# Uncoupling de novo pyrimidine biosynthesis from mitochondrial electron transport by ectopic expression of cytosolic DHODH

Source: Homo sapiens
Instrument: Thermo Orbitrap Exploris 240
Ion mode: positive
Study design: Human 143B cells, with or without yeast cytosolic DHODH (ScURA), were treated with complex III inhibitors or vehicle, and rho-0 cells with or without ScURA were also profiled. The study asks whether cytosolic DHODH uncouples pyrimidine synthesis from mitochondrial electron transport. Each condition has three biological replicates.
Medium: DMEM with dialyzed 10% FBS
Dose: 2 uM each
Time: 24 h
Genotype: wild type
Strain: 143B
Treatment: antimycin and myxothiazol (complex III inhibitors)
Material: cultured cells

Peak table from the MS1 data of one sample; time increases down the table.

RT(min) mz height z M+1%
4.93 228.036 6.1e4 - -
4.94 159.092 9.0e5 - -
4.94 296.124 5.8e4 - -
4.96 205.091 1.3e5 - -
4.98 171.149 6.2e5 - -
4.99 218.113 1.2e5 - -
4.99 240.143 1.1e5 - -
5.01 151.062 9.7e5 - -
5.01 220.118 8.4e5 - -
5.01 155.154 1.1e5 - -
5.02 139.050 2.3e5 - -
5.02 174.128 8.4e4 - -
5.04 118.086 9.6e5 - -
5.04 170.060 2.2e5 - -
5.04 188.065 1.9e5 - -
5.05 426.187 1.1e5 - -
5.05 205.105 7.8e4 - -
5.07 146.060 2.5e5 - -
5.07 205.092 2.0e5 - -
5.07 443.229 1.6e5 - -
5.07 190.077 1.5e5 - -
5.07 176.038 1.3e5 - -
5.07 417.189 1.1e5 - -
5.07 130.065 1.0e5 - -
5.08 243.053 3.1e5 - -
5.08 221.092 2.2e5 - -
5.08 205.103 2.0e5 - -
5.08 220.118 1.6e5 - -
5.08 219.076 1.1e5 - -
5.08 175.087 9.3e4 - -
5.08 157.076 9.1e4 - -
5.08 265.035 7.2e4 - -
5.08 143.073 6.0e4 - -
5.10 407.094 2.5e5 - -
5.10 206.094 2.3e5 - -
5.10 188.076 1.8e5 - -
5.10 438.167 6.1e4 - -
5.10 398.174 5.8e4 - -
5.12 227.079 7.7e5 1 15
5.12 249.061 7.7e5 1 13
5.12 416.185 5.8e5 - -
5.12 431.169 2.3e5 1 27
5.12 218.092 1.8e5 - -
5.12 132.081 1.4e5 - -
5.12 160.076 9.1e4 - -
5.13 188.064 1.0e5 - -
5.15 204.087 2.2e5 - -
5.15 189.068 9.5e4 - -
5.15 462.199 8.5e4 - -
5.16 205.091 2.1e5 - -
5.16 295.129 7.6e4 - -
5.18 258.108 1.6e5 - -
5.19 190.107 1.1e6 - -
5.19 218.114 1.7e5 - -
5.19 429.076 1.0e5 - -
5.24 171.149 5.6e5 - -
5.24 220.118 1.3e5 - -
5.24 240.143 1.0e5 - -
5.26 239.103 1.0e5 - -
5.27 261.145 1.5e5 - -
5.27 222.097 1.1e5 - -
5.30 173.092 3.2e5 - -
5.30 112.051 7.5e4 - -
5.32 319.140 2.3e5 1 21
5.32 244.093 1.6e5 - -
5.32 186.076 9.1e4 - -
5.33 86.060 2.6e5 - -
5.33 315.159 1.4e5 - -
5.33 342.202 9.7e4 - -
5.33 204.098 6.3e4 - -
5.35 244.129 1.5e5 - -
5.35 207.098 6.0e4 - -
5.36 80.131 7.3e5 - -
5.36 203.103 1.7e5 - -
5.36 212.088 1.2e5 - -
5.36 322.187 9.8e4 - -
5.36 147.076 8.0e4 - -
5.36 294.181 6.0e4 - -
5.38 248.124 2.1e5 - -
5.38 240.144 1.2e5 - -
5.39 194.048 6.5e5 - -
5.44 173.092 3.5e5 - -
5.44 118.090 2.8e5 - -
5.44 212.103 9.7e4 - -
5.44 226.080 8.8e4 - -
5.46 118.083 4.0e5 - -
5.46 367.144 8.3e4 - -
5.47 195.123 5.1e5 - -
5.47 216.030 1.4e5 - -
5.47 98.071 6.1e4 - -
5.49 195.088 1.9e5 - -
5.49 335.279 7.7e4 - -
5.49 196.064 6.0e4 - -
5.50 127.140 6.4e5 - -
5.50 171.149 5.2e5 - -
5.50 270.106 6.9e4 - -
5.52 203.139 2.2e5 - -
5.52 357.221 1.4e5 - -
5.52 191.111 1.1e5 - -
5.52 500.297 1.0e5 - -
